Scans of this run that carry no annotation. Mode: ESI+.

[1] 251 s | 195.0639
m/z: 138.0350 | I: 999
m/z: 110.0361 | I: 280
m/z: 195.0638 | I: 239
m/z: 123.0099 | I: 173
m/z: 83.0203 | I: 58
m/z: 109.0042 | I: 48
m/z: 69.0016 | I: 34
m/z: 139.0394 | I: 31
m/z: 154.0449 | I: 27
m/z: 70.0230 | I: 21

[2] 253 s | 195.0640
m/z: 138.0355 | I: 999
m/z: 110.0360 | I: 274
m/z: 195.0639 | I: 260
m/z: 123.0098 | I: 172
m/z: 83.0204 | I: 93
m/z: 109.0044 | I: 54
m/z: 139.0385 | I: 48
m/z: 154.0447 | I: 26
m/z: 98.0234 | I: 20

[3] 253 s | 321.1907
m/z: 321.1895 | I: 999
m/z: 110.0363 | I: 101
m/z: 84.0411 | I: 93
m/z: 138.0978 | I: 89
m/z: 120.0460 | I: 68
m/z: 104.9552 | I: 53
m/z: 93.0317 | I: 51
m/z: 112.0519 | I: 47
m/z: 70.0220 | I: 43
m/z: 115.0514 | I: 37
m/z: 209.0727 | I: 37
m/z: 130.0345 | I: 36
m/z: 155.0525 | I: 35
m/z: 169.0728 | I: 35
m/z: 149.0740 | I: 34
m/z: 197.1101 | I: 34
m/z: 195.0662 | I: 32
m/z: 263.0780 | I: 32
m/z: 91.0141 | I: 30
m/z: 231.1036 | I: 30
m/z: 145.0785 | I: 29
m/z: 215.0090 | I: 29

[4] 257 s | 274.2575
m/z: 274.2579 | I: 999
m/z: 256.2444 | I: 256
m/z: 218.0874 | I: 152
m/z: 117.0367 | I: 144
m/z: 88.0364 | I: 121
m/z: 106.0495 | I: 120
m/z: 105.0337 | I: 103
m/z: 84.0430 | I: 97
m/z: 98.9381 | I: 96
m/z: 179.0614 | I: 87
m/z: 191.0614 | I: 87
m/z: 205.0790 | I: 85
m/z: 129.0711 | I: 70
m/z: 233.1112 | I: 70
m/z: 115.0200 | I: 63
m/z: 91.0181 | I: 61
m/z: 70.0239 | I: 60
m/z: 204.0727 | I: 57
m/z: 110.0368 | I: 57
m/z: 193.0779 | I: 54
m/z: 116.9484 | I: 53
m/z: 145.0352 | I: 48
m/z: 107.0556 | I: 42
m/z: 178.0517 | I: 42
m/z: 134.9649 | I: 41

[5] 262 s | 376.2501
m/z: 376.2494 | I: 999
m/z: 302.1718 | I: 192
m/z: 292.1871 | I: 142
m/z: 293.1720 | I: 116
m/z: 209.1064 | I: 78
m/z: 303.1753 | I: 41
m/z: 275.1596 | I: 38
m/z: 218.1074 | I: 27
m/z: 358.2387 | I: 25
m/z: 294.1751 | I: 23
m/z: 208.1220 | I: 15
m/z: 219.0924 | I: 11
m/z: 210.1054 | I: 10
m/z: 276.1637 | I: 9
m/z: 126.0229 | I: 8
m/z: 274.1754 | I: 8
m/z: 359.2404 | I: 7
m/z: 125.0383 | I: 6
m/z: 343.2149 | I: 5

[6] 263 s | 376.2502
m/z: 376.2496 | I: 999
m/z: 302.1719 | I: 398
m/z: 292.1868 | I: 361
m/z: 209.1064 | I: 272
m/z: 293.1729 | I: 200
m/z: 275.1595 | I: 174
m/z: 218.1074 | I: 104
m/z: 303.1750 | I: 84
m/z: 208.1221 | I: 70
m/z: 125.0383 | I: 47
m/z: 294.1753 | I: 38
m/z: 126.0224 | I: 38
m/z: 276.1626 | I: 36
m/z: 358.2385 | I: 36
m/z: 210.1085 | I: 36
m/z: 219.0941 | I: 35
m/z: 274.1755 | I: 20
m/z: 191.0941 | I: 18
m/z: 343.2143 | I: 14
m/z: 304.1782 | I: 9
m/z: 359.2427 | I: 9

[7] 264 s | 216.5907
m/z: 98.9384 | I: 999
m/z: 116.9534 | I: 350
m/z: 130.0332 | I: 325
m/z: 187.0987 | I: 289
m/z: 192.0648 | I: 243
m/z: 209.0764 | I: 220
m/z: 134.9668 | I: 195
m/z: 194.0435 | I: 185
m/z: 181.0031 | I: 170
m/z: 176.0378 | I: 122
m/z: 132.9364 | I: 108

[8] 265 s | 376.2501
m/z: 376.2498 | I: 999
m/z: 302.1722 | I: 394
m/z: 292.1872 | I: 353
m/z: 209.1062 | I: 273
m/z: 293.1722 | I: 211
m/z: 275.1594 | I: 163
m/z: 218.1078 | I: 129
m/z: 303.1752 | I: 86
m/z: 208.1224 | I: 63
m/z: 126.0222 | I: 46
m/z: 125.0382 | I: 46
m/z: 294.1744 | I: 44
m/z: 210.1089 | I: 44
m/z: 358.2377 | I: 40
m/z: 276.1618 | I: 39
m/z: 219.0934 | I: 33
m/z: 191.0941 | I: 18
m/z: 274.1749 | I: 17
m/z: 343.2139 | I: 14
m/z: 359.2441 | I: 12
m/z: 304.1768 | I: 10
m/z: 260.1351 | I: 8

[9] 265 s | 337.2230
m/z: 337.2238 | I: 999
m/z: 335.2095 | I: 183
m/z: 98.9380 | I: 161
m/z: 70.0215 | I: 160
m/z: 292.9722 | I: 144
m/z: 130.0562 | I: 143
m/z: 84.0418 | I: 122
m/z: 120.0471 | I: 122
m/z: 110.0354 | I: 108
m/z: 152.1152 | I: 102
m/z: 176.9105 | I: 72
m/z: 266.1412 | I: 66
m/z: 274.9565 | I: 66
m/z: 129.0693 | I: 63
m/z: 295.0841 | I: 63
m/z: 104.9591 | I: 61
m/z: 289.0877 | I: 61
m/z: 116.9538 | I: 60
m/z: 134.9650 | I: 57
m/z: 216.9301 | I: 52

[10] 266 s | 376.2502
m/z: 376.2496 | I: 999
m/z: 302.1716 | I: 432
m/z: 292.1867 | I: 369
m/z: 209.1063 | I: 287
m/z: 293.1721 | I: 208
m/z: 275.1592 | I: 200
m/z: 218.1080 | I: 164
m/z: 208.1234 | I: 96
m/z: 303.1758 | I: 90
m/z: 126.0222 | I: 60
m/z: 125.0372 | I: 56
m/z: 219.0929 | I: 51
m/z: 358.2381 | I: 43
m/z: 210.1092 | I: 39
m/z: 294.1764 | I: 38
m/z: 191.0924 | I: 33
m/z: 276.1672 | I: 29
m/z: 110.0358 | I: 22
m/z: 274.1745 | I: 20
m/z: 120.0460 | I: 19
m/z: 129.0708 | I: 15
m/z: 98.9381 | I: 15
m/z: 343.2186 | I: 13
m/z: 216.9245 | I: 13
m/z: 274.9624 | I: 13
m/z: 252.9547 | I: 11
m/z: 124.0516 | I: 11
m/z: 70.0222 | I: 10

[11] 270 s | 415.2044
m/z: 119.0519 | I: 999
m/z: 120.0550 | I: 146
m/z: 135.0497 | I: 138
m/z: 107.0505 | I: 86
m/z: 91.0160 | I: 47
m/z: 133.0329 | I: 35
m/z: 117.0348 | I: 23

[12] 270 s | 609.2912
m/z: 195.0639 | I: 999
m/z: 119.0517 | I: 596
m/z: 135.0495 | I: 265
m/z: 196.0669 | I: 127
m/z: 120.0548 | I: 70
m/z: 107.0496 | I: 51
m/z: 437.1862 | I: 45
m/z: 138.0367 | I: 43
m/z: 136.0529 | I: 35
m/z: 129.0219 | I: 28
m/z: 415.2032 | I: 21
m/z: 91.0154 | I: 20

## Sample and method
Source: Paenibacillus
MS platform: impact HD
Preparation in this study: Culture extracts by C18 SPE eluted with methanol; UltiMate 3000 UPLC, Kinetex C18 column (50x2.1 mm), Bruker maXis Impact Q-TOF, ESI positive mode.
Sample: material: bacterial culture extract; time: 96 h; medium: Nutrient Broth; treatment: coffee extract
Dataset: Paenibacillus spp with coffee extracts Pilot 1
